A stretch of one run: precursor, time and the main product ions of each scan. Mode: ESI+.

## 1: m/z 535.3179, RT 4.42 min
dominant, over 30%: 535.3224, 533.3107, 449.3110, 401.2161 | intermediate, 5 to 30%: 145.0285, 517.3121, 235.1673, 249.1468, 519.3216, 163.1151, 227.1248, 188.1588, 190.1198, 253.1535, 126.9948, 167.0623, 117.0708, 217.1624, 499.3326, 157.0906, 195.0640, 241.1850, 95.0843, 278.1827, 463.2764, 139.0807, 181.1073, 189.1091, 207.1729, 246.1413, 303.1628, 149.0954, 171.0991, 176.1013, 207.1499, 363.2119

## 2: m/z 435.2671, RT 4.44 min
dominant, over 30%: 435.2715, 433.2659, 433.2152 | intermediate, 5 to 30%: 153.0929, 347.2202, 99.0804, 245.1408, 363.2313, 433.3400, 215.1220, 361.1657, 417.1827, 122.0705, 137.0685, 249.1426, 251.1142, 264.9258, 319.1631, 135.0869, 204.1303, 313.1400, 417.2668, 147.0889, 209.1182, 234.1030, 322.2516, 418.2216, 213.1094, 217.0959, 223.1223, 230.1223, 267.1606, 292.1552, 293.1022, 399.1559, 211.1303

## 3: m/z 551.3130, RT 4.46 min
dominant, over 30%: 551.3194, 549.3060, 281.1570, 163.0721, 383.7389, 491.2485 | intermediate, 5 to 30%: 137.0918, 151.0374, 548.3458, 335.1942, 254.1434, 205.1572, 138.0612, 279.0606, 329.1882, 367.1358, 515.2982, 211.0580, 263.1945, 319.1809, 351.0902, 369.1878, 519.2477, 548.3210, 123.1223, 167.1046, 183.1016, 185.0957, 385.2736, 501.3192, 344.1987, 351.2096, 371.2263, 393.1785, 549.2027, 225.1407

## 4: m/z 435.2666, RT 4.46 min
dominant, over 30%: 435.2715, 433.2221, 323.2068, 433.2561 | intermediate, 5 to 30%: 229.0873, 416.2893, 407.1972, 244.1323, 352.1620, 335.1734, 337.2036, 367.1778, 191.1099, 277.2140, 291.1400, 323.1818, 269.1303, 394.2573, 204.1032, 311.2434, 225.1258, 237.1630, 251.1268, 317.1881, 378.1573, 379.2114, 400.2374, 165.1615, 189.0862, 198.7979, 207.0470, 236.0785, 301.2314, 383.2670, 393.1350, 402.2495

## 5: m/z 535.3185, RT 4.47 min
dominant, over 30%: 535.3238, 533.3093, 533.2681 | intermediate, 5 to 30%: 447.2637, 97.0735, 519.2927, 419.2368, 373.2088, 435.1775, 235.0974, 113.0614, 297.1460, 258.1210, 137.0988, 175.1066, 179.0631, 189.0890, 251.1717, 323.2570, 143.1045, 252.1725, 360.1483, 373.1819, 145.0287, 250.1526, 279.1138, 291.1519, 307.1324, 320.2314, 333.1602, 438.1404, 305.1776, 338.1808, 159.0913, 211.1013, 221.1219

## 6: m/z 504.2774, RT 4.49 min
dominant, over 30%: 265.1051 | intermediate, 5 to 30%: 245.1308, 183.1231, 191.1456, 208.1373, 299.1454, 101.0653, 157.0921, 445.1841, 137.1361, 219.0980, 271.1990, 330.1392, 382.2072, 327.1031, 405.1783, 257.1205, 227.1232, 234.0359, 277.1808, 297.1013, 323.1281, 163.1153, 217.0746, 277.1343, 317.1632, 500.3030, 135.0822, 159.1189, 261.1067, 313.1858, 123.0825, 137.0661, 268.1543, 289.0894, 309.1530

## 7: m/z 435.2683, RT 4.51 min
dominant, over 30%: 435.2721 | intermediate, 5 to 30%: 433.2538, 417.2653, 374.2141, 433.2227, 315.1701, 314.1809, 341.1100, 371.1002, 181.1212, 266.1041, 303.1393 | minor, up to 5%: 205.0817, 210.1565, 317.0999, 265.1013, 432.7346, 107.0804, 274.1425, 425.7206, 121.0628, 209.1415, 277.1480, 409.6649, 99.0476, 269.1078, 167.1101, 213.1145, 355.0873, 97.1089, 417.7458, 183.1072, 275.1921, 285.1754, 399.1325, 400.2513

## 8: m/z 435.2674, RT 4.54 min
dominant, over 30%: 435.2718 | intermediate, 5 to 30%: 293.0566, 417.2662, 183.0775, 245.1395, 433.2596, 109.1032, 419.2734, 111.0820, 161.0997, 172.1050, 289.1541, 133.0992, 261.2245, 307.6949, 399.2269, 433.3063, 381.1339, 203.0833, 250.1529, 253.1192, 276.1245, 217.0935, 333.1147, 415.2119, 257.1527, 265.1141, 327.1611, 400.2472, 433.2202, 137.0919, 235.1312, 254.1024, 315.6687, 353.6663, 123.0429

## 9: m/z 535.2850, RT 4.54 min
dominant, over 30%: 265.1052, 533.3051, 266.1096 | intermediate, 5 to 30%: 213.1131, 450.2792, 335.1827, 345.1752, 375.1970, 379.2118, 426.0781, 193.0879, 291.1604, 341.1982, 351.2250, 497.2659, 429.0800, 149.0958, 214.1215, 262.0878, 397.2006, 429.2203, 518.3162, 533.3634, 138.1011, 197.0219, 263.1560, 295.1942, 417.2695, 425.1619, 149.0519, 295.1586, 347.6697, 357.2031, 393.1750, 405.1507, 410.1446

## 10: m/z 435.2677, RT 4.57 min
dominant, over 30%: 435.2685 | intermediate, 5 to 30%: 227.1277, 99.0296, 211.0926, 93.0679, 271.1399, 163.0754, 357.1499, 167.0659, 340.2015, 227.1652, 229.1203, 256.0939, 291.1891, 245.1290, 298.1732, 420.1826, 209.1469, 268.1477, 269.1400, 194.0669, 207.1014, 275.1619, 290.1649, 176.1463, 189.0862, 276.0876, 127.0735, 209.1037, 265.1819, 306.1524, 379.2965, 399.1676, 417.2585, 344.0878, 165.0872

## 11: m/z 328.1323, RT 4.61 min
dominant, over 30%: 113.0599, 194.0708 | intermediate, 5 to 30%: 311.1847, 310.2193, 185.0827, 161.0950, 311.2158, 147.1183, 312.2500, 137.0992, 174.9701, 183.0860, 211.2091, 127.0807, 307.1543, 95.0886, 212.0985, 291.1948, 291.2241, 121.0981, 165.0571, 123.0807, 180.0804, 181.0331, 245.0674, 243.0514, 294.1712, 326.1971, 196.1650, 274.1892, 293.2293, 321.1382, 113.0258, 207.0505, 231.0544, 246.1504

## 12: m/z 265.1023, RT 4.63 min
dominant, over 30%: 265.1049 | intermediate, 5 to 30%: 206.1516, 244.1111, 249.1487, 165.0928, 202.0943, 234.1249, 219.1722, 257.1626, 95.0885, 247.1354, 201.1611, 150.0579, 122.0642, 231.1361, 221.1283, 223.1348, 248.0850, 253.1418 | minor, up to 5%: 205.1549, 256.1513, 139.1118, 140.1095, 157.0461, 221.1550, 263.1306, 217.8123, 183.0832, 229.1270, 217.8916, 231.0483

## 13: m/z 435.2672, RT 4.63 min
dominant, over 30%: 435.2729 | intermediate, 5 to 30%: 433.2598, 171.1009, 227.1314, 399.2363, 378.2512, 245.1313, 399.1211, 433.2305, 314.1566, 217.0722, 220.1019, 295.1111, 172.1183, 335.1834, 419.1599, 189.0977, 417.2630, 177.0864, 205.1606, 415.1933, 99.0457, 107.0847, 159.0993, 175.1597, 317.2563, 219.1575, 234.0792, 415.2427, 119.0881, 157.0861, 205.0579, 243.1134, 315.0609, 125.0927, 163.0394

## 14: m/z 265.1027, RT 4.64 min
dominant, over 30%: 265.1027 | minor, up to 5%: 249.1543, 255.0959, 149.0610, 224.1401, 231.1377, 249.1920, 123.1175, 131.1073, 198.1042, 145.0978, 163.1148, 219.1385, 262.9223, 247.1278, 193.8749, 205.1223, 209.0801, 235.0782, 174.0640, 177.0933, 209.1118, 213.2443, 109.0653, 230.1608, 263.0220, 191.1285

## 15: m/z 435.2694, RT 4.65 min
dominant, over 30%: 435.2706, 433.2556 | intermediate, 5 to 30%: 229.1374, 156.1083, 245.1314, 415.2401, 298.1517, 265.1389, 314.1512, 263.1613, 281.1828, 399.2342, 399.0551, 201.1684, 123.0445, 356.2123, 159.0807, 191.1450, 418.2650, 127.1472, 217.0739, 222.0698, 240.8289, 354.1031, 381.2682, 390.2014, 391.2722, 386.1718, 390.2290, 97.0673, 211.1354, 335.1784, 125.0964, 277.1335, 328.1726, 179.0972

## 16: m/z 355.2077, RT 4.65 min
dominant, over 30%: 167.1058, 353.1558, 171.0999, 260.1558, 107.0859, 293.1728 | intermediate, 5 to 30%: 173.1168, 168.1059, 248.1337, 183.1010, 263.0805, 291.1067, 125.1008, 254.1108, 321.2396, 337.2427, 345.7104, 156.0958, 164.1057, 211.1383, 237.1070, 321.1433, 99.0471, 138.1051, 191.0624, 193.0080, 193.1242, 185.1276, 215.1476, 339.2608, 146.1022, 151.0712, 165.1299, 191.1230, 340.2262, 177.0482

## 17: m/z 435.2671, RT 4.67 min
dominant, over 30%: 435.2694 | intermediate, 5 to 30%: 227.1292, 433.2462, 189.1133, 415.2623, 433.2127, 399.2386, 109.0654, 194.1498, 399.3102, 135.1194, 153.1024, 155.1098, 179.0654, 256.1724, 135.0889, 126.0986, 339.1953, 392.7474, 231.1307, 241.1878, 207.0953, 319.1376, 102.0606, 226.1334, 229.1019, 289.1803, 336.6912, 203.1423, 228.1297, 261.1565, 300.1844, 168.0607, 217.1387, 149.0612, 161.0992

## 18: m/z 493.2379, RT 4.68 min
dominant, over 30%: 493.2404 | intermediate, 5 to 30%: 491.2588, 167.0683, 335.1816, 249.1078, 125.0933, 189.1115, 201.1207, 181.0509, 258.0405, 122.0703, 475.3036, 99.0810, 163.0489, 185.1306, 482.6956, 178.0515, 192.1515, 304.1064, 227.1745, 309.1629, 361.2406, 449.2768, 151.0763, 184.0915, 247.1594, 265.1425, 127.0688, 145.1004, 167.0914, 278.1393, 321.2115, 460.3103, 179.1085, 207.1039, 322.0222

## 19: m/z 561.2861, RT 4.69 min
dominant, over 30%: 387.1990, 227.1267, 543.2823, 373.1801, 213.1122, 199.0930, 525.2676, 189.1245, 544.2821, 559.3267, 499.2654, 401.2162, 527.3288, 189.1053, 228.1366, 231.1277, 369.1928, 558.4175 | intermediate, 5 to 30%: 371.1467, 383.2058, 524.3598, 242.1231, 115.1119, 157.0881, 167.0696, 209.1584, 309.1773, 183.1073, 238.7972, 365.1541, 233.1561, 448.2850, 543.3487, 559.2869, 373.2201, 169.1004

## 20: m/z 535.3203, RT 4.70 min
dominant, over 30%: 535.3232, 533.3107, 184.0718 | intermediate, 5 to 30%: 477.2847, 518.3246, 213.1606, 377.1901, 309.1619, 173.1277, 519.3302, 363.2134, 532.2975, 139.0761, 518.2751, 533.2744, 175.0748, 255.1584, 393.2200, 416.2321, 403.1923, 104.1058, 315.0917, 336.1742, 420.2318, 422.2548, 277.1707, 294.1941, 349.1183, 125.0967, 199.1461, 223.0746, 341.1277, 491.3630, 127.1116, 278.1496, 394.2254

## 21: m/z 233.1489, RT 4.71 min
dominant, over 30%: 233.1501 | intermediate, 5 to 30%: 82.0239, 200.1055, 143.0186, 193.1164, 177.1494, 197.0802, 205.1570, 223.1310 | minor, up to 5%: 125.0855, 199.0055, 217.1449, 171.1394, 199.1460, 229.0298

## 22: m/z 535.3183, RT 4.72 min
dominant, over 30%: 535.3188, 517.3105, 533.2721, 121.0648, 357.2024, 227.1680, 269.1562 | intermediate, 5 to 30%: 533.3074, 276.1305, 519.1997, 419.2767, 191.1361, 299.0644, 419.2434, 243.1219, 245.1569, 253.1853, 309.1655, 499.3454, 99.0417, 253.1188, 354.1639, 532.3660, 189.1135, 185.0783, 246.1651, 289.1400, 479.2851, 231.1383, 251.1235, 253.0871, 447.2956, 456.2437, 185.0549, 364.1865, 207.1357

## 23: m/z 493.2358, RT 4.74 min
dominant, over 30%: 205.1202, 168.1102, 473.2533, 473.2596, 155.1053, 149.0980, 261.1503, 153.0732, 217.0806, 236.1705, 173.1332, 477.2863, 491.2604, 125.0991, 279.0940, 466.7170, 472.0844, 322.2482, 393.2182, 128.1129, 209.1270, 249.1068, 265.1963, 285.1467, 323.1407, 419.2813, 95.0553, 97.0990, 293.1707, 337.2002, 129.0749, 159.0814, 285.1147, 301.1831, 304.1349, 311.0680

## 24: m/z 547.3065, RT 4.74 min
dominant, over 30%: 373.2155, 529.3039, 213.1139, 355.2067, 511.2919, 387.2005, 214.1121, 374.2187, 530.3065, 359.2020 | intermediate, 5 to 30%: 401.2188, 341.1955, 153.0880, 203.1229, 512.3013, 231.1225, 245.1396, 357.2115, 512.3137, 129.0907, 169.1187, 173.0939, 227.1274, 511.3647, 113.0806, 211.1351, 347.1165, 545.3302, 217.1422, 246.1030, 260.2499, 383.2064, 388.2043, 216.7521, 111.0779, 401.2756

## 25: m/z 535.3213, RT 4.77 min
dominant, over 30%: 535.3250, 184.0732, 518.3193 | intermediate, 5 to 30%: 497.3250, 336.1842, 187.1116, 266.1054, 455.2749, 165.1309, 533.3633, 533.2902, 235.1371, 143.1056, 299.1130, 389.2043, 234.7952, 293.1841, 249.0704, 339.6731, 231.0538, 437.2740, 191.1485, 203.1030, 203.1314, 265.1125, 401.2237, 251.1269, 457.2828, 250.1275, 307.1510, 312.1648, 418.1851, 222.1062, 245.1416, 395.2307, 499.2738

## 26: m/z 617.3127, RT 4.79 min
dominant, over 30%: 581.2955, 415.2320, 411.2041, 227.1254, 203.1453, 328.1373, 204.1144, 309.1339, 429.2105, 601.2805 | intermediate, 5 to 30%: 277.1839, 398.2233, 319.1522, 544.3643, 583.3044, 143.1149, 165.0897, 207.1328, 245.1240, 247.1680, 272.0784, 561.2671, 149.0881, 176.1225, 547.3048, 597.2860, 213.1086, 355.2116, 111.0838, 273.1906, 329.1193, 397.2191, 414.1949, 469.2370, 582.3817, 235.1307

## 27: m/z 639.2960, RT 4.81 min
dominant, over 30%: 639.2950, 637.3728, 209.1232, 189.1156, 391.2140, 437.2013, 135.0800 | intermediate, 5 to 30%: 227.1291, 495.2788, 409.2114, 281.1359, 155.1080, 601.3250, 135.1188, 341.6785, 119.0764, 166.0835, 95.0530, 217.1589, 453.2451, 579.2554, 261.0301, 308.1546, 363.1691, 407.1474, 593.3307, 301.1597, 306.2036, 431.2670, 265.1193, 312.2162, 325.0377, 357.1900, 457.2042, 620.4048, 401.1740

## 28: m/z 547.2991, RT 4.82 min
dominant, over 30%: 125.0963, 331.1917, 369.2322, 529.3047, 435.2298, 184.0777, 415.2359, 545.3528, 492.2137, 236.0990, 355.2055, 247.1292, 228.1439, 129.0947, 335.2268, 390.1815, 529.2429, 240.1709, 295.1058, 472.2337, 510.3226, 115.0773, 175.1454, 245.1561, 251.1890, 479.2662, 528.3544, 165.0881, 191.1091, 208.1394, 227.1287, 190.1193, 215.1007, 217.0796, 291.1609, 545.1668

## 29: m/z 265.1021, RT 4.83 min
dominant, over 30%: 265.1024 | intermediate, 5 to 30%: 173.0814, 109.1005, 89.0221, 118.0464, 96.0906, 181.1228, 189.0882, 247.1481, 145.0896, 249.1824, 205.1563, 161.0963, 203.1361, 243.0931, 182.1212, 248.1617, 165.1224, 191.1063 | minor, up to 5%: 137.1168, 99.0807, 247.2904

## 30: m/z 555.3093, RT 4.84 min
dominant, over 30%: 555.3150 | intermediate, 5 to 30%: 553.2605, 105.0678, 553.3097, 539.3444, 199.1341, 383.2263, 339.1761, 411.2320, 521.3556, 172.1302, 253.1432, 227.1186, 347.1853, 395.1983, 177.1223, 491.7321, 297.2409, 125.0952, 289.3219, 459.4337, 465.1972, 109.0631, 201.1089, 209.0712, 310.1644, 444.3128, 143.1077, 183.0954, 197.0795, 410.2231, 179.1023, 261.1844, 270.1756, 351.1895, 421.1613

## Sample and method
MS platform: maXis
Run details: run type: blank; method: reverse phase C18, positive ESI, Maxis Impact II
Project: Lululemon clothes study
Keywords: clothes, beauty
